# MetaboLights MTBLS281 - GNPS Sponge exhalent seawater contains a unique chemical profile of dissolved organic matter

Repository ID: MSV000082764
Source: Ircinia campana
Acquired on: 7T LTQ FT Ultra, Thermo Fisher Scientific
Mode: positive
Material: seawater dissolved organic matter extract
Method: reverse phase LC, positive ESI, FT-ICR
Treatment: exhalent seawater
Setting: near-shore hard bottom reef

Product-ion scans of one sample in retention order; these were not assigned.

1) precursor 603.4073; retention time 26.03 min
(367.3019; 9)
(375.1770; 100)
(376.2621; 10)
(475.4504; 8)
(559.3389; 10)
(570.5426; 7)
(575.2916; 7)
(584.6756; 10)
(585.3808; 12)
(585.9370; 8)

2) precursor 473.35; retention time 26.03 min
(413.2424; 100)
(427.2560; 13)
(429.2500; 13)
(430.2314; 11)
(430.8930; 14)
(431.3986; 91)
(437.0106; 7)
(455.1451; 45)
(456.2515; 10)
(473.3486; 22)

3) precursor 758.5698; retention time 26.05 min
(409.2966; 50)
(427.2269; 43)
(460.2091; 51)
(493.2741; 100)
(659.8658; 39)
(669.8787; 66)
(714.1339; 58)
(726.3867; 82)
(740.0466; 48)
(740.7847; 95)

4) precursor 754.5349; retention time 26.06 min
(571.5064; 16)
(690.3270; 3)
(695.3126; 100)
(736.3281; 12)

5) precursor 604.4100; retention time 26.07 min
(375.1359; 100)
(376.3721; 21)
(400.0498; 23)
(408.2044; 25)
(477.3508; 40)
(503.2771; 18)
(525.5416; 21)
(560.9487; 33)
(572.2963; 24)
(586.2637; 72)

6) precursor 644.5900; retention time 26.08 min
(378.9247; 42)
(449.2035; 43)
(459.8582; 37)
(485.2318; 37)
(491.0405; 39)
(517.3715; 76)
(601.3070; 62)
(609.0490; 51)
(626.5254; 100)
(627.2539; 90)

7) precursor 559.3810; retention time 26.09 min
(331.3066; 100)
(433.2529; 60)
(445.2836; 24)
(460.4102; 25)
(487.3331; 25)
(511.8720; 58)
(517.0367; 36)
(518.4061; 30)
(542.1348; 80)
(543.0505; 57)

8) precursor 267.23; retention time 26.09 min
(192.9580; 11)
(207.0571; 16)
(211.0184; 8)
(217.2187; 16)
(221.0063; 8)
(225.2515; 16)
(230.9829; 8)
(235.1932; 98)
(249.1235; 100)
(250.1556; 22)

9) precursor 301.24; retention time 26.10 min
(227.0497; 13)
(232.9892; 9)
(241.0512; 56)
(255.1158; 9)
(256.3148; 15)
(259.0831; 100)
(265.1303; 8)
(272.7873; 8)
(283.1435; 61)
(284.2022; 20)

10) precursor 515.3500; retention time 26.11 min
(287.1417; 9)
(405.3063; 3)
(427.3268; 3)
(447.1670; 2)
(455.2613; 3)
(471.4122; 4)
(485.1346; 3)
(497.1733; 20)
(498.4133; 2)
(515.3494; 100)

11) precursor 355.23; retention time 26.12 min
(239.1444; 14)
(253.1284; 18)
(271.1430; 15)
(281.1771; 68)
(295.2121; 13)
(299.1574; 76)
(313.1989; 100)
(314.2201; 46)
(331.1335; 27)
(337.2928; 44)

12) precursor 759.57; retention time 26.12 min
(281.2896; 32)
(536.8522; 32)
(555.9147; 31)
(701.4946; 37)
(705.4132; 30)
(713.0920; 41)
(715.2151; 51)
(723.1849; 35)
(741.0995; 100)
(741.9860; 66)

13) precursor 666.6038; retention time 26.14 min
(380.4547; 35)
(486.4925; 43)
(520.0842; 42)
(538.1917; 37)
(539.5187; 82)
(584.1108; 42)
(609.2115; 56)
(620.9716; 38)
(648.1912; 89)
(649.1730; 100)

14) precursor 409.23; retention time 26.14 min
(229.2171; 8)
(297.2153; 7)
(349.2894; 8)
(350.1564; 9)
(364.1860; 10)
(365.3600; 16)
(368.1482; 10)
(377.2032; 100)
(391.1807; 82)
(392.1842; 24)

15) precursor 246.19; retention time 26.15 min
(186.1338; 15)
(190.0634; 24)
(200.0261; 34)
(203.0233; 15)
(204.0887; 54)
(205.2029; 23)
(215.0735; 17)
(218.2164; 25)
(228.1540; 100)
(229.1194; 18)

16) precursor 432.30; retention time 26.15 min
(347.2567; 7)
(355.2378; 11)
(371.0284; 12)
(373.0775; 8)
(388.0571; 11)
(391.1604; 30)
(408.8912; 14)
(413.3174; 17)
(414.1959; 100)
(415.1023; 16)

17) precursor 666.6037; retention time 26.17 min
(331.2075; 39)
(493.1819; 28)
(501.3711; 36)
(521.2239; 34)
(609.4945; 57)
(623.3284; 49)
(624.2332; 42)
(630.8769; 57)
(649.2821; 100)
(649.8383; 61)

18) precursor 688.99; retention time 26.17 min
(401.1784; 66)
(570.9471; 97)
(584.5685; 71)
(585.6381; 67)
(608.4484; 49)
(625.4079; 81)
(652.5903; 58)
(656.7466; 57)
(670.3370; 100)
(671.2892; 91)

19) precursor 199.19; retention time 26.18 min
(83.0275; 12)
(114.1297; 12)
(128.9434; 12)
(139.0645; 56)
(155.1378; 14)
(157.0851; 30)
(157.9414; 14)
(171.1331; 13)
(181.0419; 100)
(184.1790; 12)

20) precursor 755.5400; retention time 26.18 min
(375.3176; 15)
(415.0985; 11)
(572.5652; 30)
(579.1871; 15)
(695.3898; 21)
(696.2210; 100)
(709.1517; 12)
(711.3207; 11)
(727.3555; 20)
(737.1884; 40)

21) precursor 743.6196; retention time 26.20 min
(350.3339; 35)
(433.2793; 43)
(449.1426; 34)
(474.1839; 45)
(661.8680; 54)
(697.2241; 51)
(699.3720; 48)
(707.2391; 70)
(725.3966; 100)
(726.2499; 50)

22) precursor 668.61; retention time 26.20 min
(348.1512; 30)
(472.1165; 35)
(567.5247; 32)
(609.3483; 43)
(610.3962; 30)
(624.8101; 45)
(625.3978; 40)
(633.2792; 35)
(650.2968; 100)
(651.3640; 41)

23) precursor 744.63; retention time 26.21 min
(448.1726; 22)
(601.4069; 16)
(603.4484; 20)
(617.5333; 20)
(630.6303; 16)
(684.2476; 32)
(700.4298; 27)
(709.0143; 20)
(726.1150; 100)
(727.3314; 18)

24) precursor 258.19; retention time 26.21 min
(160.0363; 14)
(197.9989; 19)
(212.0168; 17)
(214.1747; 23)
(215.2182; 16)
(217.1153; 21)
(230.1385; 20)
(240.1674; 100)
(241.1715; 16)
(243.1902; 14)

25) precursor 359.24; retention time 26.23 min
(246.0938; 14)
(300.1196; 12)
(313.1822; 18)
(314.0932; 9)
(315.1454; 21)
(327.0946; 12)
(332.0837; 11)
(341.1223; 66)
(342.1326; 33)
(359.2374; 100)

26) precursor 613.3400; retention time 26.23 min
(276.2455; 26)
(455.3168; 16)
(541.4130; 17)
(553.4339; 17)
(567.7134; 27)
(578.3482; 23)
(585.2526; 46)
(594.4969; 29)
(595.2908; 100)
(596.2687; 24)

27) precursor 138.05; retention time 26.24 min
(69.0455; 12)
(82.1053; 6)
(92.9170; 8)
(95.8772; 100)
(96.9867; 51)
(110.0622; 43)
(110.9502; 3)
(119.9079; 14)
(121.1350; 14)
(123.9570; 4)

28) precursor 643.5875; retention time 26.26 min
(256.9981; 18)
(276.8549; 22)
(423.1387; 16)
(575.0703; 24)
(583.3012; 14)
(585.0765; 16)
(586.8276; 23)
(600.2345; 27)
(625.0753; 100)
(626.2831; 53)

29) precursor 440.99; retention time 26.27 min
(325.0259; 19)
(369.2174; 16)
(381.0797; 20)
(383.1628; 20)
(395.0608; 24)
(396.2884; 19)
(397.1562; 26)
(422.2122; 40)
(423.0663; 100)
(424.0664; 24)

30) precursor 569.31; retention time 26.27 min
(401.3337; 20)
(423.3281; 39)
(473.2783; 19)
(480.3514; 19)
(495.2228; 17)
(509.1707; 18)
(525.1122; 45)
(533.2965; 18)
(550.3560; 28)
(551.2352; 100)
